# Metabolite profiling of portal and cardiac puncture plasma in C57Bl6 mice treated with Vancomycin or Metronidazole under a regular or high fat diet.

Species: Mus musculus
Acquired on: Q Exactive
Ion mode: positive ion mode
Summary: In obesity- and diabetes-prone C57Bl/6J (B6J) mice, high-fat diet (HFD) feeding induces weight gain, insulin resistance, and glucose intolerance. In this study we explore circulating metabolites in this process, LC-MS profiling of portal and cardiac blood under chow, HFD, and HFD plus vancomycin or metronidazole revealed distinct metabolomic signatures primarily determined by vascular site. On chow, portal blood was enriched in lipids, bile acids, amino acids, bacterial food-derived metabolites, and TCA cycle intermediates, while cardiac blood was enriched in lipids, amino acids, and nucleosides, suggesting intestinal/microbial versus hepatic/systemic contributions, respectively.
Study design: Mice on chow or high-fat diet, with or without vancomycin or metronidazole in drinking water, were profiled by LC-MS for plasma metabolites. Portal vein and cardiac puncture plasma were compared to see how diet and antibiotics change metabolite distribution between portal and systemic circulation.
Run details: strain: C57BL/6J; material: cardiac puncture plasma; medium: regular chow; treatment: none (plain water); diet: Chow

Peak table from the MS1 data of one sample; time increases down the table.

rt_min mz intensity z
8.78 262.163 1.2e6 1
8.79 166.052 2.3e6 -
8.79 606.365 1.5e6 2
8.79 75.099 5.7e5 -
8.79 196.153 2.4e5 -
8.79 162.112 9.5e5 -
8.80 84.959 8.2e5 -
8.82 152.038 3.6e5 -
8.82 132.137 2.3e5 1
8.84 221.168 3.1e5 2
8.85 239.965 1.8e5 -
8.85 84.959 2.3e6 -
8.86 102.127 2.5e6 -
8.87 102.033 7.5e5 -
8.87 280.991 2.6e5 -
8.88 257.975 2.3e5 -
8.88 99.531 3.6e5 -
8.88 90.525 2.9e5 -
8.88 585.355 1.7e5 -
8.88 152.946 8.0e5 -
8.88 255.942 5.8e5 -
8.88 296.968 2.5e5 -
8.88 125.020 2.0e5 -
8.89 273.953 3.9e5 -
8.89 240.179 3.4e5 -
8.89 84.959 2.6e6 -
8.89 248.147 1.7e6 -
8.89 200.067 6.3e5 -
8.89 214.916 3.4e5 -
8.89 206.043 2.4e5 -
8.90 323.215 1.2e6 1
8.90 584.854 3.1e5 -
8.90 103.038 2.1e5 -
8.90 122.546 6.7e5 -
8.90 345.197 6.3e5 -
8.90 232.926 3.1e5 -
8.90 239.147 2.9e5 -
8.90 640.611 2.0e5 -
8.91 160.150 2.2e5 -
8.91 111.038 1.1e6 -
